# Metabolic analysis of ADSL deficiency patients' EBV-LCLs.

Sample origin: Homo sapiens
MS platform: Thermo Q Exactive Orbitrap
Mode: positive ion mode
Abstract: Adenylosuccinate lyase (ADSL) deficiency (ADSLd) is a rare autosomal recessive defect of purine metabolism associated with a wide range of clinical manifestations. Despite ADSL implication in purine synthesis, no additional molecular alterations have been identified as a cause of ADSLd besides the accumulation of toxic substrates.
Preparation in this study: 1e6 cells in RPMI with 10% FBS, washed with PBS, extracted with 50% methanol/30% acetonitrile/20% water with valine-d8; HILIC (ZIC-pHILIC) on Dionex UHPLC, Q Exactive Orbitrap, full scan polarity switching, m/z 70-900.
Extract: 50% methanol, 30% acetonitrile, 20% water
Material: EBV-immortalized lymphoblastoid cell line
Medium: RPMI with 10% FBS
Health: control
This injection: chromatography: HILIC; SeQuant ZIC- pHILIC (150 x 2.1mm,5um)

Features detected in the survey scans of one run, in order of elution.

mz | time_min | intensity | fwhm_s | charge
115.087 | 14.44 | 5.8e5 | 15 | -
188.176 | 14.44 | 1.7e5 | 124 | -
344.185 | 14.44 | 9.2e4 | 13 | -
85.051 | 14.44 | 8.5e4 | 143 | -
621.569 | 14.48 | 3.4e5 | 21 | -
831.089 | 14.48 | 1.2e5 | 12 | -
276.196 | 14.55 | 2.7e5 | 396 | -
204.922 | 14.55 | 1.7e5 | 120 | -
251.164 | 14.57 | 9.6e4 | 260 | -
101.107 | 14.57 | 9.4e4 | 201 | -
712.506 | 14.59 | 1.3e5 | 29 | -
87.092 | 14.61 | 3.2e5 | 115 | -
189.135 | 14.61 | 2.8e5 | 14 | -
183.110 | 14.61 | 2.0e5 | 13 | -
72.081 | 14.61 | 9.7e4 | 136 | -
186.912 | 14.63 | 2.3e5 | 232 | -
131.082 | 14.63 | 1.2e5 | 188 | -
140.071 | 14.63 | 9.7e4 | 42 | -
186.124 | 14.65 | 2.0e5 | 23 | -
520.333 | 14.65 | 1.0e5 | 205 | -
98.984 | 14.70 | 3.9e5 | 10 | -
212.105 | 14.70 | 1.9e5 | 37 | -
238.898 | 14.70 | 1.4e5 | 110 | -
175.144 | 14.72 | 5.1e5 | 15 | 1
255.098 | 14.72 | 2.9e5 | 22 | -
142.086 | 14.74 | 1.7e5 | 327 | -
711.933 | 14.74 | 1.1e5 | 23 | -
158.118 | 14.78 | 1.0e5 | 86 | -
109.076 | 14.78 | 8.9e4 | 148 | -
170.118 | 14.83 | 1.5e5 | 288 | -
322.077 | 14.85 | 4.2e5 | 10 | -
260.880 | 14.85 | 1.5e5 | 99 | -
344.059 | 14.85 | 1.1e5 | 9 | -
523.998 | 14.89 | 8.6e4 | 36 | -
216.632 | 14.93 | 1.2e5 | 14 | -
200.128 | 14.93 | 1.1e5 | 328 | -
239.932 | 14.95 | 1.6e5 | 200 | -
222.921 | 14.95 | 9.2e4 | 102 | -
98.984 | 15.06 | 3.8e5 | 14 | -
350.987 | 15.08 | 8.5e4 | 110 | -
